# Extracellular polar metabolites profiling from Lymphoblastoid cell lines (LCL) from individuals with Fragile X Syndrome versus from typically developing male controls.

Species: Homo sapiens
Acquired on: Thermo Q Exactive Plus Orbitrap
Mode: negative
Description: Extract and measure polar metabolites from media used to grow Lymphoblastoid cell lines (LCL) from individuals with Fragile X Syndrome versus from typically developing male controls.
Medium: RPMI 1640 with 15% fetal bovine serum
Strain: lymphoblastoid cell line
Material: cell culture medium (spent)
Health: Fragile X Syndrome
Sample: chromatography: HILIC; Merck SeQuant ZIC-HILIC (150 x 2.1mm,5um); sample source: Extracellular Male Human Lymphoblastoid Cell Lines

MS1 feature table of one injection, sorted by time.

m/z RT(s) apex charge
193.072 705 5.7e4 -
117.020 705 5.3e4 -
132.019 705 5.2e4 -
169.051 705 5.1e4 -
155.035 705 5.1e4 -
135.019 705 4.8e4 -
203.057 705 4.2e4 -
205.072 707 5.9e4 -
162.077 707 5.2e4 -
143.035 707 4.0e4 -
117.927 710 3.5e5 -
96.976 711 1.2e5 -
136.891 717 1.1e5 -
118.932 717 4.4e4 -
161.893 717 4.2e4 -
159.113 718 1.5e5 -
198.936 720 4.0e4 -
90.008 721 3.6e5 -
187.062 721 2.0e5 -
173.046 721 1.8e5 -
133.040 721 1.3e5 -
116.024 721 1.2e5 -
225.089 721 1.1e5 -
183.067 721 1.0e5 -
196.062 721 9.1e4 -
174.078 721 8.5e4 -
211.073 721 8.5e4 -
169.051 721 8.3e4 -
199.062 721 8.2e4 -
158.035 721 7.7e4 -
204.088 721 7.4e4 -
155.035 721 7.2e4 -
255.100 721 6.6e4 -
237.089 721 6.5e4 -
240.089 721 6.5e4 -
242.104 721 6.4e4 -
151.061 721 5.8e4 -
230.104 721 5.4e4 -
236.870 721 5.1e4 -
182.046 721 4.7e4 -
269.116 721 4.7e4 -
260.892 721 4.4e4 -
115.029 721 4.3e4 -
190.061 721 4.2e4 -
223.073 721 4.2e4 -
197.082 721 4.0e4 -
215.093 721 4.0e4 -
122.966 723 6.7e4 -
239.871 726 5.1e4 -
135.019 727 5.7e4 -
188.093 727 4.1e4 -
134.894 729 3.2e5 -
162.959 729 1.5e5 -
96.976 729 1.3e5 -
174.066 729 9.5e4 -
228.932 729 8.3e4 -
172.051 729 6.5e4 -
107.036 729 6.3e4 -
199.073 729 6.2e4 -
162.030 729 5.3e4 -
155.035 729 4.7e4 -
158.943 732 9.1e4 -
161.913 735 4.3e4 -
224.915 736 7.5e4 -
117.020 737 8.1e4 -
200.057 737 7.2e4 -
76.003 737 4.2e4 -
177.041 737 4.1e4 -
165.077 739 6.3e4 -
104.024 739 5.2e4 -
485.199 739 4.6e4 -
140.071 739 4.3e4 -
323.146 740 5.4e4 1
90.932 742 1.9e5 -
272.883 742 1.2e5 -
140.045 743 6.7e4 -
203.093 743 5.9e4 -
117.927 745 4.0e5 -
146.965 746 3.9e5 -
92.024 748 3.5e5 -
82.028 748 3.2e5 -
81.044 748 2.4e5 -
107.024 748 2.2e5 -
107.043 748 1.8e5 -
94.003 748 9.0e4 -
161.082 748 7.9e4 -
135.030 748 7.8e4 -
160.062 748 7.3e4 -
107.036 748 5.7e4 -
170.046 748 4.0e4 -
91.021 751 2.3e5 -
214.073 751 1.0e5 -
138.030 751 7.5e4 -
142.040 751 5.7e4 -
149.035 751 4.4e4 -
72.008 751 4.4e4 -
96.976 752 1.3e5 -
120.019 752 1.1e5 -
225.089 752 1.1e5 -
150.030 752 1.0e5 -
200.093 752 9.5e4 -
176.082 752 6.2e4 -
232.084 752 6.2e4 -
243.100 752 6.2e4 -
226.073 752 5.9e4 -
132.019 752 5.6e4 -
241.084 752 5.6e4 -
203.057 752 5.4e4 -
126.030 752 5.1e4 -
98.035 752 5.1e4 -
155.035 752 5.0e4 -
217.072 752 4.8e4 -
223.073 752 4.8e4 -
224.094 752 4.8e4 -
244.084 752 4.6e4 -
190.061 752 4.4e4 -
267.100 752 4.3e4 -
185.046 752 4.3e4 -
218.068 752 4.2e4 -
86.023 754 1.8e5 -
313.186 755 1.3e5 -
78.958 756 3.8e5 -
91.029 756 3.6e5 -
230.076 756 1.6e5 1
185.090 756 9.4e4 -
158.071 756 4.8e4 -
115.919 756 4.8e4 -
291.055 756 4.7e4 -
117.927 758 3.9e5 -
265.057 758 1.1e5 -
89.013 758 5.6e4 -
287.039 758 5.2e4 -
91.029 761 3.9e5 -
81.044 761 2.0e5 -
150.066 761 1.9e5 -
107.037 761 4.8e4 -
95.979 765 2.1e5 -
81.044 767 2.4e5 -
149.046 767 1.8e5 -
216.089 767 1.2e5 -
196.062 767 6.0e4 -
191.093 767 5.6e4 -
176.046 767 5.3e4 -
151.061 767 4.9e4 -
169.051 767 4.8e4 -
158.071 767 4.6e4 -
155.035 771 5.5e4 -
162.030 771 5.3e4 -
107.036 771 4.8e4 -
137.046 771 4.6e4 -
177.041 771 4.5e4 -
170.046 771 4.1e4 -
118.003 771 4.0e4 -
315.045 774 4.8e4 -
129.038 775 1.4e5 -
164.071 775 7.8e4 -
301.051 775 6.8e4 1
91.029 777 3.6e5 -
143.107 777 3.0e5 -
293.063 778 1.6e5 -
143.070 778 1.2e5 -
91.021 780 2.3e5 -
121.028 781 3.1e5 -
173.095 781 7.2e4 -
98.035 781 6.8e4 -
140.034 781 4.0e4 -
96.976 784 1.6e5 -
173.110 784 9.4e4 -
200.093 784 5.4e4 -
146.045 786 5.2e4 -
149.060 786 4.1e4 -
565.293 787 1.5e5 -
695.440 787 1.2e5 1
271.081 787 5.9e4 -
543.312 787 4.1e4 1
347.216 788 2.9e5 -
619.305 788 6.7e4 1
445.193 788 4.2e4 1
584.324 789 8.8e4 -
273.030 789 7.5e4 -
174.101 790 2.3e5 -
178.059 790 2.2e5 -
391.180 790 1.3e5 1
173.111 790 1.1e5 -
236.100 790 5.6e4 -
489.158 790 5.6e4 -
154.946 791 7.2e4 -
172.957 793 1.6e5 -
96.976 793 1.5e5 -
173.096 793 9.1e4 -
172.051 793 5.8e4 -
158.071 793 4.3e4 -
82.028 794 2.5e5 -
74.023 796 1.9e5 -
135.944 796 4.5e4 -
133.065 796 4.0e4 -
91.029 799 3.1e5 -
235.079 800 1.7e5 -
413.162 800 4.5e4 -
315.045 801 5.2e4 -
301.051 803 8.0e4 -
134.035 804 3.5e5 -
150.066 804 2.2e5 -
108.019 804 1.8e5 -
107.024 804 1.8e5 -
172.062 804 1.8e5 -
160.051 804 1.7e5 -
94.992 804 1.5e5 -
146.035 804 1.4e5 -
201.077 804 1.4e5 -
116.024 804 1.2e5 -
164.046 804 1.1e5 -
214.073 804 1.1e5 -
158.046 804 1.1e5 -
225.089 804 1.0e5 -
188.057 804 9.0e4 -
135.030 804 8.4e4 -
147.030 804 8.4e4 -
159.030 804 8.1e4 -
191.057 804 7.8e4 -
200.057 804 7.4e4 -
211.073 804 7.3e4 -
212.094 804 7.3e4 -
169.051 804 7.2e4 -
196.062 804 7.2e4 -
89.013 804 7.2e4 -
156.056 804 7.2e4 -
205.072 804 6.9e4 -
162.078 804 6.8e4 -
142.040 804 6.6e4 -
158.071 804 6.1e4 -
158.035 804 6.0e4 -
226.073 804 5.9e4 -
164.082 804 5.7e4 -
174.078 804 5.7e4 -
241.084 804 5.6e4 -
176.046 804 5.6e4 -
193.072 804 5.6e4 -
161.082 804 5.5e4 -
172.051 804 5.3e4 -
230.104 804 5.3e4 -
177.041 804 5.3e4 -
155.035 804 5.2e4 -
185.046 804 5.2e4 -
182.046 804 5.1e4 -
115.029 804 4.9e4 -
176.082 804 4.9e4 -
176.057 804 4.5e4 -
147.055 804 4.5e4 -
143.035 804 4.4e4 -
215.093 804 4.4e4 -
135.019 804 4.4e4 -
170.046 804 4.3e4 -
96.976 806 1.4e5 -
217.073 809 6.4e4 -
140.045 809 6.4e4 -
232.084 809 5.9e4 -
136.039 809 5.5e4 -
203.057 809 5.3e4 -
149.035 809 4.7e4 -
132.039 809 4.3e4 -
137.046 809 4.2e4 -
267.100 809 4.1e4 -
212.057 809 4.1e4 -
244.084 809 4.0e4 -
81.044 810 2.3e5 -
150.030 810 8.0e4 -
135.066 810 5.4e4 -
112.936 812 6.1e4 -
83.024 813 3.9e5 -
78.958 815 2.9e5 -
146.024 815 4.0e4 -
187.119 817 1.1e5 -
178.062 820 4.2e4 -
94.003 822 7.2e4 -
110.071 826 4.4e4 -
135.066 828 5.0e4 -
96.976 831 1.5e5 -
129.091 832 2.1e5 -
114.933 835 2.0e5 -
82.028 836 2.8e5 -
94.003 836 8.2e4 -
204.088 836 4.7e4 -
164.082 836 4.6e4 -
121.028 838 3.0e5 -
81.044 839 2.3e5 -
143.107 841 3.0e5 -
95.979 841 2.3e5 -
82.040 841 1.9e5 -
74.023 841 1.7e5 -
96.976 841 1.5e5 -
146.054 841 4.4e4 -
143.070 847 1.4e5 -
172.141 847 4.2e4 -
143.107 848 2.9e5 -
119.024 848 2.0e5 -
216.089 848 1.2e5 -
214.073 848 1.2e5 -
228.089 848 9.4e4 -
199.062 848 9.1e4 -
147.030 848 8.5e4 -
191.057 848 8.4e4 -
225.089 848 8.2e4 1
188.057 848 8.1e4 -
178.061 848 7.6e4 -
200.057 848 7.4e4 -
212.094 848 6.7e4 -
203.093 848 6.6e4 -
211.073 848 6.1e4 -
142.040 848 6.0e4 -
241.084 848 6.0e4 -
243.100 848 6.0e4 -
230.104 848 5.8e4 -
185.046 848 5.8e4 -
255.100 848 5.6e4 -
176.082 848 5.4e4 -
172.051 848 5.3e4 -
158.071 848 5.3e4 -
177.041 848 5.2e4 -
226.073 848 5.1e4 -
237.089 848 5.1e4 -
135.019 848 4.7e4 -
232.084 848 4.3e4 -
240.089 848 4.3e4 -
246.100 848 4.2e4 -
220.083 848 4.0e4 -
174.078 850 5.4e4 -
136.050 851 3.2e5 -
205.072 851 7.3e4 -
158.035 851 5.7e4 -
160.062 851 5.5e4 -
107.036 851 5.2e4 -
217.073 851 4.8e4 -
203.057 851 4.3e4 -
244.084 851 4.3e4 -
135.066 857 4.7e4 -
78.958 858 2.5e5 -
150.066 858 1.9e5 -
147.030 858 6.7e4 -
135.019 858 6.3e4 -
117.020 858 6.1e4 -
96.976 863 1.4e5 -
121.028 864 3.1e5 -
91.029 864 3.0e5 -
160.062 864 6.0e4 -
143.107 867 3.3e5 -
95.979 867 2.2e5 -
137.046 867 4.3e4 -
82.040 869 2.2e5 -
225.089 869 7.3e4 -
191.093 869 6.5e4 -
230.104 869 6.1e4 -
158.071 869 5.6e4 -
135.067 869 5.2e4 -
142.040 869 4.7e4 -
218.068 869 4.7e4 -
239.105 869 4.4e4 -
143.035 869 4.3e4 -
121.028 872 3.1e5 -
228.089 873 8.4e4 -
211.073 873 6.4e4 -
229.084 873 5.8e4 -
135.030 873 4.8e4 -
143.107 875 3.0e5 -
173.046 875 1.3e5 -
212.094 875 6.2e4 -
205.072 875 6.1e4 -
169.051 875 5.7e4 -
193.072 875 5.4e4 -
174.078 875 5.2e4 -
162.077 875 5.1e4 -
134.071 875 4.9e4 -
170.046 875 4.2e4 -
91.029 880 3.8e5 -
157.051 880 3.4e5 1
118.040 880 3.1e5 -
120.055 880 3.0e5 -
105.045 880 2.6e5 -
150.066 880 1.9e5 -
172.062 880 1.6e5 -
160.051 880 1.6e5 -
119.024 880 1.5e5 -
187.062 880 1.5e5 -
198.078 880 1.2e5 -
116.024 880 1.1e5 -
164.046 880 1.1e5 -
190.073 880 9.7e4 -
201.077 880 9.5e4 -
196.062 880 8.2e4 -
183.067 880 6.9e4 -
200.093 880 6.3e4 -
199.062 880 5.6e4 -
159.030 880 5.6e4 -
158.035 880 5.4e4 -
135.030 880 5.3e4 -
142.040 880 5.1e4 -
162.030 880 5.0e4 -
255.100 880 4.9e4 -
185.046 880 4.9e4 -
107.036 880 4.8e4 -
